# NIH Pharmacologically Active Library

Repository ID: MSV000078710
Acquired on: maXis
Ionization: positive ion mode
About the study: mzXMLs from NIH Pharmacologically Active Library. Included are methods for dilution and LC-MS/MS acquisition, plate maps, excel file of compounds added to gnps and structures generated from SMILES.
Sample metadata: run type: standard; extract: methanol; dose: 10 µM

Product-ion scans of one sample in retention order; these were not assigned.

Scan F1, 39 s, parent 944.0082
{"mz": [673.2233,101.0037,710.2654,600.7678,766.7927,932.7158,681.0021,695.7852,719.1138], "intensity": [100,94,94,55,47,24,20,18,10]}

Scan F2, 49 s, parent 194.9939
{"mz": [138.9497,156.9693,123.0096,107.0091,134.9477,102.1128,118.0650,78.9194], "intensity": [100,52,43,40,40,39,36,5]}

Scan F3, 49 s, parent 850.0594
{"mz": [807.9998,253.9206,431.9283,468.8408,538.4139,808.9952,721.2712,675.9576,583.9929,561.9741,357.2058,829.9671], "intensity": [100,43,41,41,41,39,37,32,26,25,21,20]}

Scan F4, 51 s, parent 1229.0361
{"mz": [285.9622,849.6287,985.6218,654.2973,767.1395,945.7745,303.0829,701.7720,739.8949,944.0003,895.2076,944.7343,1089.7863,928.7443,1021.9029,345.2073,966.4521,965.9634], "intensity": [100,90,85,75,75,72,67,61,61,61,59,57,54,49,49,46,44,41]}

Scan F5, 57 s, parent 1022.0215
{"mz": [943.9914,943.8535,630.6434,743.9444,319.1955,602.2807,632.6093,944.9483,946.0009,945.0099,704.4740,929.2356,946.0499,523.7462,1022.0301,930.4615,944.1348,435.0402], "intensity": [100,26,24,24,22,19,17,17,17,16,15,15,15,14,13,10,10,3]}

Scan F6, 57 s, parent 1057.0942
{"mz": [943.9950,136.0730,401.2193,518.7887,899.8643,641.6670,945.0035,945.9581,807.0206,226.9374,863.8945,833.1753,591.9170,497.8611,879.8744,804.4557,906.2999,776.5726], "intensity": [100,82,40,38,38,34,34,34,33,32,32,31,30,27,27,26,26,22]}

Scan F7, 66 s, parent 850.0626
{"mz": [807.9984,346.9621,329.8724,647.8525,774.7764,263.9507,695.9788,453.9168,358.8250,478.8004,391.1689,675.9935,847.9526,327.9666,578.7043,692.0568,431.9487,588.7301], "intensity": [100,54,48,44,40,36,35,32,31,31,30,30,30,29,29,29,27,27]}

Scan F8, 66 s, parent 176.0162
{"mz": [170.9548,138.9513,156.9656,106.9987], "intensity": [100,81,70,46]}

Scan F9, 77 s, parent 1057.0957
{"mz": [943.9874,722.9610,599.7043,945.0031,342.0122,698.0018,945.0422,136.0694,140.0632,165.9180,796.8135,774.6989,944.3486,423.8875,1009.5336,963.2371,942.1725,944.9553], "intensity": [100,29,28,27,27,27,26,25,25,23,23,21,20,18,17,16,13,11]}

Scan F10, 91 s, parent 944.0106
{"mz": [468.8485,457.8598,761.9761,503.8065,568.9396,400.7404,803.2919,618.7337,472.7827,617.6747,663.9901,774.6922,721.9810,405.8644], "intensity": [100,79,70,68,68,61,59,55,52,50,48,45,38,23]}

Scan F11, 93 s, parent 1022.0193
{"mz": [944.0014,1019.1608,728.0420,944.9895,794.9258,942.7648,943.9531,536.7194,734.3765,813.5741,343.0099,668.7468,554.6228,665.0154,587.0740,761.8827], "intensity": [100,27,19,19,19,19,18,18,17,17,16,16,12,10,5,4]}

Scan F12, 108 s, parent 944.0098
{"mz": [294.0111,134.9799,506.7954,133.9806,370.8563,834.4618,107.9664,132.9895,546.8093,522.7805,640.2706,670.9004,248.9184,487.9496,809.6453,414.2597,842.9231,719.9561], "intensity": [100,91,83,75,72,72,66,62,62,57,57,49,47,47,47,45,45,43]}

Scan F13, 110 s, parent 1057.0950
{"mz": [943.9763,136.0727,602.6026,566.9622,947.0227,592.9047,834.8011,922.0472,449.7157,137.0667,851.6015,857.7517,944.9893,361.8623,599.8795,717.1233,949.6950,707.1277], "intensity": [100,33,32,30,29,29,29,25,24,23,23,21,21,18,18,18,17,15]}

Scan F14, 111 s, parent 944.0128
{"mz": [424.4816,896.6304,330.0819,330.2410,522.7350,835.0828,663.9949,738.5250,416.8401,740.5655,614.6911,852.7866,739.0984,118.9987], "intensity": [100,93,88,83,81,79,76,76,74,74,57,48,43,26]}

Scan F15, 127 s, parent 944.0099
{"mz": [684.6576,335.2878,154.0999,469.4009,755.6558,814.4951,446.0094,133.9852,405.1837,792.5438,656.1463,721.6451,434.7910,454.8969,684.6003,694.0216,256.9487,442.4689], "intensity": [100,89,87,84,82,78,76,71,71,71,65,65,64,64,64,64,62,58]}

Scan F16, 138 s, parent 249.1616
{"mz": [136.0743,147.0762,112.0472,147.9536,161.0928,137.0760,173.9079,118.9836,218.9407,203.9915], "intensity": [100,42,36,33,32,26,26,25,25,24]}

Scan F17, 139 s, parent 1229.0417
{"mz": [556.9036,427.3775,647.9536,864.6320,810.2119,978.5604,649.7634,330.0856,695.1543,872.9799,648.9164,896.6187,1013.5906,985.8333,1097.0048,1098.0004,1200.4358,628.9447], "intensity": [100,93,91,87,74,74,70,67,63,63,59,59,59,56,56,56,54,48]}

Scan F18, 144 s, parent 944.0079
{"mz": [795.2300,574.7803,803.6317,914.8942,661.1010,660.0370,778.1318,312.8834,929.6844,379.9494,630.6984,645.6913,734.9548,535.3563,842.9412,646.2933,158.9655], "intensity": [100,93,74,74,71,67,67,64,64,60,60,60,57,48,45,29,26]}

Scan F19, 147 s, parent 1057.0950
{"mz": [944.0013,137.0785,945.0032,136.0597,943.5110,941.2748,828.9294,196.0235,427.4806,879.6676,868.0830,944.8319,917.9971,946.0008,952.8570,694.0480,743.0597,949.0272], "intensity": [100,28,25,20,19,14,14,13,12,12,10,9,8,8,7,6,6,6]}

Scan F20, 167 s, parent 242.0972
{"mz": [199.0742,170.0710,171.0788,145.0503,226.0637,200.9386,94.0410,144.0665,160.0412,184.9409,200.0830,171.0523,172.0644,181.0627,102.0956,183.0754,224.0889,99.0509], "intensity": [100,66,36,34,33,20,19,19,19,18,18,18,18,17,17,17,17,16]}

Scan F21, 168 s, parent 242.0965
{"mz": [171.0794,199.0743,226.0604,185.0703,227.0676,170.0723,228.0750,210.0653,123.1188,202.1053,171.0536,240.2379,174.0628,158.0591,102.0931,172.0672,141.9136,198.0613], "intensity": [100,90,77,68,68,63,51,45,43,40,38,36,35,33,32,31,30,30]}

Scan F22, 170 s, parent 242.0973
{"mz": [199.0742,227.0628,171.0774,226.0644,102.0921,185.0710,170.0721,158.0582,172.0611,173.0691,143.0611,198.0725,145.0479,130.1633,161.0746,109.0112,132.9230,227.1232], "intensity": [100,82,74,59,45,45,41,40,40,39,39,37,32,27,27,25,25,24]}

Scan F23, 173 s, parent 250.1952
{"mz": [116.1056,202.1089,120.0627,178.0024,109.0277,123.1154,144.1819,171.0977,156.9716,134.0657,139.0919,145.0450,142.1210,102.0885], "intensity": [100,94,60,54,48,47,46,42,40,37,34,33,27,18]}

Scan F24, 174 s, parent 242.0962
{"mz": [226.0601,199.0734,170.0724,171.0768,227.0694,185.0708,187.0874,158.0634,117.0613,172.0823,169.8660,154.0671,130.9705,133.9805,141.0565,156.0479,143.0633,116.9688], "intensity": [100,93,77,74,68,29,28,27,25,22,21,21,20,19,19,19,18,18]}

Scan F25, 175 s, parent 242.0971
{"mz": [199.0714,171.0790,226.0618,170.0721,144.0719,227.0720,228.0648,229.0726,181.0612,148.1522,145.0684,164.8608,224.0809,145.0483,161.0714,129.0575,155.0625,200.0592], "intensity": [100,83,38,36,34,20,18,13,13,12,12,11,11,11,11,10,10,10]}

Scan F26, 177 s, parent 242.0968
{"mz": [199.0737,227.0680,171.0795,170.0702,226.0618,228.0711,172.0622,143.0593,158.0646,160.0348,145.0492,185.0694,119.0601,224.0797,200.0791,198.0654,210.0622,144.0658], "intensity": [100,79,76,69,37,30,29,24,24,21,21,20,19,18,17,16,14,14]}

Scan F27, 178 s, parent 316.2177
{"mz": [102.0918,123.1191,115.0376,202.1018,103.0930,102.0041,108.0843,300.0963,133.0538,100.0736,105.0355,184.1719,121.1031,167.0401,179.0476,104.0648,121.0637,312.6649], "intensity": [100,64,29,22,21,16,15,15,15,14,13,13,13,13,13,12,12,12]}

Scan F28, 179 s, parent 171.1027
{"mz": [111.0090,112.0109,58.0375,96.9369,115.0054,133.9805,121.0444,126.0316,141.0515,113.0078,107.0460,116.9365,152.9531,151.8131,112.9867,156.0802,116.0601,128.0600], "intensity": [100,19,17,12,11,11,11,10,10,10,9,9,9,9,9,9,8,8]}

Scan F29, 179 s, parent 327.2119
{"mz": [121.0364,187.0849,238.1262,149.1106,218.8788,144.0827,196.1098,64.9761,158.0908,173.0821,173.0637,221.1046,222.1211,251.1339,167.0735,203.0828,219.0143,95.0124], "intensity": [100,92,65,60,60,58,57,55,55,51,49,49,49,49,48,48,48,47]}

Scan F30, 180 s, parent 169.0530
{"mz": [111.0069,141.0534,146.0905,142.9824,128.0577,85.9710,112.0092,130.1631,137.0200,116.9278,126.0315,153.0133,107.9291,129.8658,157.0863], "intensity": [100,48,37,35,34,33,33,33,28,26,23,21,17,17,12]}

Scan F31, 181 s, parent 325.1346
{"mz": [121.0393,187.0909,158.0925,177.1024,255.1526,131.0006,173.0733,189.0723,185.0653,111.0676,134.0806,171.0691,172.0762,194.0933,209.1056,77.9199,122.0403,144.0758], "intensity": [100,46,33,27,24,20,20,20,19,18,18,18,18,17,17,17,17,17]}

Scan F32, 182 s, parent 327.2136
{"mz": [121.0388,187.0890,121.0536,145.0805,128.0464,149.1105,159.0927,178.1069,274.1517,123.0403,144.0864,156.0952,167.0606,218.1079,74.0651,246.1377,182.0957,188.1020], "intensity": [100,38,38,38,35,33,33,33,33,31,31,31,31,31,30,29,28,28]}

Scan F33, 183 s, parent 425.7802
{"mz": [202.1087,145.0476,184.1321,203.1160,285.1880,140.1431,76.9183,202.0771,206.8925,385.2526,185.0193,197.1339,102.0912,117.9567,311.1954,227.1320,156.1075,123.1141], "intensity": [100,93,77,61,58,40,39,39,38,38,37,37,36,36,35,34,33,32]}

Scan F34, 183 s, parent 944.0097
{"mz": [943.9968,107.9706,510.7237,714.0888,921.9931,642.7410,429.8458,133.9783,651.7336,657.9777,695.0968,603.8591,691.3239,712.6854,635.6060,743.9277,579.0969,613.8035], "intensity": [100,59,52,51,49,47,46,43,38,37,37,33,33,33,32,32,30,29]}

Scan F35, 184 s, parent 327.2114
{"mz": [121.0399,146.0922,91.0600,122.0393,205.0988,108.0802,133.0768,134.0935,94.0334,120.9543,213.1109,157.0765,291.1905,144.0820,116.1041,238.1049,279.1739,292.1713], "intensity": [100,33,24,22,22,21,21,21,19,18,18,17,17,17,17,16,16,16]}

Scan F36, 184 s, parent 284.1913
{"mz": [145.0496,202.1086,203.1134,146.0524,143.0992,171.0771,180.1573,209.1029,112.9275,141.1282,177.8168,99.0530,156.1027,91.0961,228.1261,126.0567,102.0886,108.1071], "intensity": [100,46,22,18,15,15,14,13,13,12,12,12,11,11,11,10,10,10]}

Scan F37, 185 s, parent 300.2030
{"mz": [145.0522,202.1079,102.0924,216.1237,144.0675,100.0538,158.1009,116.1073,100.1055,115.0389,123.0471,101.9480,123.1184,189.0890,127.0374,203.1052,101.0196,137.0552], "intensity": [100,85,58,32,26,24,24,23,22,21,20,20,20,20,18,18,17,17]}

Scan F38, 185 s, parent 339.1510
{"mz": [121.0412,160.1000,146.0941,159.0905,219.1131,73.9111,134.1011,158.0837,118.0693,196.9163,216.1053,132.0752,173.0686,198.0546,223.9193,314.2191,131.0699,159.0633], "intensity": [100,80,54,52,47,36,35,35,33,30,30,29,29,29,28,28,27,27]}

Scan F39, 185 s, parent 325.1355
{"mz": [121.0404,94.0257,175.0885,131.0633,168.0750,115.0674,274.1653,157.0815,105.0315,163.9219,184.0139,238.1237,104.1156,120.9806,143.0921,176.0959,232.1236,134.0797], "intensity": [100,24,23,23,22,22,21,20,20,20,20,20,19,19,19,19,19,18]}

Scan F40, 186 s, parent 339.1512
{"mz": [121.0382,159.0941,158.0817,202.1080,176.0958,96.0844,116.1049,145.0844,160.0764,132.0801,185.0167,178.0928,187.0883,244.1217,160.1016,94.8922,161.1130,130.0679], "intensity": [100,62,53,48,46,40,38,36,36,34,34,33,33,32,32,31,30,30]}

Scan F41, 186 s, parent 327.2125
{"mz": [158.0959,144.0807,181.0883,115.0502,240.1289,147.1027,174.0785,187.1153,207.1045,123.1132,263.1653,175.0883,136.0805,210.1229,238.1201,239.1597,121.0554,236.1341], "intensity": [100,71,54,52,51,48,47,47,47,46,46,45,44,44,44,44,43,43]}

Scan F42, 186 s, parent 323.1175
{"mz": [121.0411,163.0870,75.9162,203.9307,202.1098,242.1170,188.0967,110.1007,274.9104,163.1429,121.0878,145.0484,185.0871,198.1157,118.0698,147.0906,226.0805,203.1254], "intensity": [100,19,17,16,15,15,14,13,13,12,12,12,12,12,11,11,11,11]}

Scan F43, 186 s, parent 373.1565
{"mz": [159.0919,135.0557,147.0934,296.1272,121.0405,132.0773,131.0753,176.0953,174.0864,339.1435,160.1004,176.0060,295.1446,205.0873,48.9576,144.0721,204.0915,121.0965], "intensity": [100,73,53,48,46,46,43,41,37,36,34,30,30,29,28,28,28,27]}

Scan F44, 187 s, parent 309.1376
{"mz": [121.0396,189.0981,162.0795,190.1044,147.0834,144.0841,258.1111,174.9356,124.1201,110.0965,84.8875,123.1155,189.1408,174.1258,135.0516,172.0937,115.0033,145.0495], "intensity": [100,22,16,15,14,13,13,13,12,12,11,11,11,11,10,10,10,10]}

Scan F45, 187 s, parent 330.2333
{"mz": [116.1079,123.1197,328.2118,328.2548,95.0885,63.9311,327.2243,144.1318,64.9151,109.9566,213.1136,115.0442,195.0993,79.8858,184.1325,293.1721,153.0688,117.1044], "intensity": [100,49,19,18,17,16,15,14,14,14,14,13,13,13,13,13,12,12]}

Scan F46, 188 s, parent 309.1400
{"mz": [121.0394,189.1024,132.0844,122.0445,242.8825,160.0714,159.0955,171.0848,73.9093,156.0703,269.8715,174.0818,123.1221,161.0574,297.2243,145.0484,287.0769,75.9595], "intensity": [100,26,12,10,8,8,8,7,7,7,7,7,7,7,7,6,6,6]}

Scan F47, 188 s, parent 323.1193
{"mz": [121.0391,175.0880,203.0822,147.1037,102.0986,122.0432,66.0781,67.0295,280.8523,146.1219,255.1555,119.0714,186.9275,123.0426,295.1349,178.0343,246.1347,145.0724], "intensity": [100,26,20,12,11,10,9,9,9,9,9,8,8,8,8,8,8,7]}

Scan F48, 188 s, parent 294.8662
{"mz": [202.1095,145.0484,140.1102,240.0496,91.0428,123.0956,46.0566,203.1140,156.1001,218.8935,116.0429,102.0866,109.1130,143.0895,201.9980,123.1167,116.9344,180.0797], "intensity": [100,51,30,30,29,29,29,27,27,26,24,23,23,23,23,23,20,20]}

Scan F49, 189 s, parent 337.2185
{"mz": [116.1094,218.1209,219.1278,202.1071,177.9441,162.0840,131.0685,131.9266,160.0758,115.0353,148.0759,151.0686,164.0389,234.1154,319.1987,111.0089,130.0624,152.0732], "intensity": [100,54,38,30,29,25,24,24,23,22,22,22,21,21,21,21,21,20]}

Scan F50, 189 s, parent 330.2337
{"mz": [328.2099,115.0427,241.1332,123.1212,116.1064,216.8929,74.9120,240.1637,173.1030,217.1831,99.0469,292.3140,159.0887,211.1281,272.1355,232.2023,310.1957,311.2026], "intensity": [100,63,51,47,39,31,29,27,26,26,25,24,24,24,24,23,23,23]}

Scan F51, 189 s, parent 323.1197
{"mz": [121.0392,122.0431,294.8956,93.0479,201.1107,202.1083,132.0707,246.1285,292.0725,203.0772,147.0906,124.1201,200.1466,183.0996,207.0014,101.0256,129.9839,199.0639], "intensity": [100,14,10,9,9,9,8,8,7,7,7,7,7,7,6,6,6,6]}

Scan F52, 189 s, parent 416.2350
{"mz": [202.1071,145.0506,159.0671,216.1214,123.1199,162.0758,253.1154,102.0886,144.8448,127.0575,149.0183,228.9053,99.0448,115.0427,255.1682,228.1364,197.1144,203.1128], "intensity": [100,91,71,54,44,36,35,34,34,32,32,30,29,29,29,27,26,26]}

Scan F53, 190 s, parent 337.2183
{"mz": [116.1071,180.1020,148.0752,260.1250,218.1156,120.0801,110.0599,117.1074,121.0396,152.0756,249.1350,222.1237,149.0814,160.0765,164.0692,181.9433,123.0712,100.9115], "intensity": [100,41,29,27,25,14,13,12,12,11,11,10,10,10,9,9,9,9]}

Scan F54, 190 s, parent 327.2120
{"mz": [158.0955,182.0980,144.0804,220.1117,170.0921,210.1209,236.1449,126.0968,239.1510,210.1458,115.0331,172.0780,277.0826,148.0698,136.0781,237.1535,108.0842,211.1280], "intensity": [100,70,46,45,37,36,35,33,27,27,25,25,25,24,24,24,23,23]}

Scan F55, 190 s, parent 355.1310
{"mz": [121.0398,203.0603,218.0845,220.0633,171.0891,235.0904,173.0989,172.0995,175.0828,121.0855,146.0544,203.0884,122.0429,259.8791,184.1297,68.0666,174.1047,202.1054], "intensity": [100,90,87,48,39,39,38,36,31,30,29,28,27,27,26,26,26,26]}

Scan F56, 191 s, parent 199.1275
{"mz": [174.9765,128.0667,128.9715,120.9739,171.0912,174.1283,175.9742,143.0895,147.0712,103.0520,121.0395,132.0706,120.9542,144.0757,142.0534,157.0735,111.0781,183.0887], "intensity": [100,65,62,51,51,51,49,47,47,46,45,45,43,43,42,42,39,38]}

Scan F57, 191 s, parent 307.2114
{"mz": [202.1071,116.1082,121.0417,123.1162,145.0537,165.1112,146.0593,228.1379,159.0653,161.0675,102.0914,99.0449,143.0347,110.1048,135.0485,202.2186,189.1015,146.0208], "intensity": [100,97,62,62,59,44,41,39,39,37,37,35,35,33,33,33,31,31]}

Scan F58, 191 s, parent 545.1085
{"mz": [304.0161,276.0151,306.0034,322.0192,323.0265,545.1033,213.0902,288.9918,324.0255,332.0205,290.9933,251.0234,77.0754,279.0015,131.0069,198.0627,245.0076,329.1351], "intensity": [100,88,78,73,56,48,47,45,44,42,37,36,32,32,31,29,29,29]}

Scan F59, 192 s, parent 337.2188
{"mz": [116.1077,148.0762,222.1114,260.1255,180.1022,110.0603,192.1002,218.1180,160.0794,248.1304,120.0815,122.0556,98.0958,117.1095,120.0566,143.0728,136.0740,181.1017], "intensity": [100,60,46,37,36,33,33,32,26,20,19,19,18,16,13,13,13,12]}

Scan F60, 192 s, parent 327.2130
{"mz": [158.0968,145.0503,123.1152,196.1095,157.0833,194.0958,237.1313,144.0806,130.0645,173.0794,216.1226,110.0944,183.0914,212.1045,238.1559,202.1068,264.1735,162.0904], "intensity": [100,67,64,54,44,42,39,37,36,36,35,35,33,33,32,31,31,28]}

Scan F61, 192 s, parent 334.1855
{"mz": [116.1075,148.0759,260.1281,120.0593,218.1139,134.0581,123.1176,132.0798,202.1026,160.0714,180.0980,110.0622,120.0820,222.1107,69.0405,151.0636,121.0592,180.0690], "intensity": [100,51,47,38,31,20,15,15,15,15,14,14,13,12,11,11,11,11]}

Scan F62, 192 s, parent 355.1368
{"mz": [203.0818,121.0424,323.1118,147.0872,175.0873,119.0713,353.2254,204.0823,288.9955,219.0996,200.1381,325.1286,122.0447,68.9958,159.0958,132.0729,184.0973,183.0914], "intensity": [100,87,53,43,39,36,33,26,25,23,22,22,22,21,21,20,20,20]}

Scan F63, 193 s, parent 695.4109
{"mz": [359.1934,360.1961,244.0941,300.1201,361.2044,301.1276], "intensity": [100,20,15,7,4,2]}

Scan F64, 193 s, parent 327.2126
{"mz": [144.0809,158.0947,146.0949,194.0967,182.0978,118.0633,145.0859,210.1279,239.1500,220.1085,206.0890,170.0927,211.1294,171.0958,172.1173,260.0333,157.9107,185.0790], "intensity": [100,98,87,79,72,64,60,59,55,52,50,49,48,39,39,38,36,36]}

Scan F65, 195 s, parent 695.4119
{"mz": [359.1942,360.1960,244.0925,300.1214,361.1935,243.0853,301.1247,245.1021], "intensity": [100,25,16,8,4,3,3,3]}

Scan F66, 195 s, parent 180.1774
{"mz": [163.1473,107.0883,121.1008,103.0562,164.1502,91.0549,90.0808,126.9970,135.1136,95.0901,108.0927,122.1040,105.0727,140.9999,149.9870], "intensity": [100,79,24,21,19,18,18,17,17,15,14,14,13,12,7]}

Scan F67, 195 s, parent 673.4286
{"mz": [337.2100,338.2127,116.1063,217.8320,245.9320,550.1332,319.1993,320.2168,260.1217,248.1374,261.1310,295.1903,664.0878,268.9701,442.9967,656.8094,130.8295,250.0755], "intensity": [100,41,14,9,9,9,9,9,8,8,7,7,7,7,7,7,6,6]}

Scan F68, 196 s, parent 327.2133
{"mz": [144.0806,158.0969,210.1275,182.0966,194.0953,212.1068,130.0624,309.1960,239.1557,168.0823,172.0746,138.0896,170.0954,183.1033,184.1116,226.1242,208.1123,265.1818], "intensity": [100,76,60,59,38,35,30,28,28,27,23,22,22,21,21,21,20,19]}

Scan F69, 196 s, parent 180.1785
{"mz": [107.0871,163.1491,105.0705,164.1495,91.0557,103.0582,92.0217,95.0882,86.9222,135.1188,152.9557,103.0724,106.0784,135.0448,121.1032,108.0947,107.0358,163.1939], "intensity": [100,67,44,35,25,18,16,16,15,14,14,12,12,12,11,8,8,5]}

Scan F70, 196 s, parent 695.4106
{"mz": [359.1918,526.0854,325.7357,464.1293,209.8894,322.8255,616.3705,327.1922,360.2067,463.3621,163.9881,462.8139,412.9041,585.1572,328.2051,351.8954,554.8112,636.9567], "intensity": [100,41,39,38,37,35,35,34,34,34,33,32,31,31,30,30,30,28]}

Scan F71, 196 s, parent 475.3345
{"mz": [457.3218,184.1732,234.9797,325.1756,327.2030,350.8620,362.8287,450.2437,231.0272,398.9939,328.9008,238.0804,174.9068,370.1900,240.8986], "intensity": [100,98,95,86,84,81,72,70,67,67,63,58,47,37,30]}

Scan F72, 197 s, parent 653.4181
{"mz": [327.2055,328.2066,330.9651,311.1502,309.2118,164.1054,281.8775,398.0880,464.5410,221.8957,212.1184,301.0240,523.0540,349.0711,346.0566,141.1086,493.0721,349.0414], "intensity": [100,12,11,10,10,10,9,9,9,8,8,8,8,8,8,8,7,7]}

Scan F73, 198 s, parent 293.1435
{"mz": [121.0396,158.0848,156.0721,163.1512,185.1224,121.8841,157.0744,168.9594,131.0663,130.0656,173.1062,68.9380,235.1199,159.0678,171.0913,122.0402,123.1155,106.9122], "intensity": [100,34,33,32,21,19,19,19,18,17,16,16,16,15,15,13,13,13]}

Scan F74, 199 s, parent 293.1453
{"mz": [173.1086,121.0396,158.0824,171.0932,143.0920,159.0658,73.9967,162.0973,124.1157,198.9209,239.8493,264.7887,97.9881,117.0593,162.0719,202.1027,65.9665,117.9935], "intensity": [100,87,75,48,26,22,22,19,19,19,19,19,18,18,18,18,18,17]}
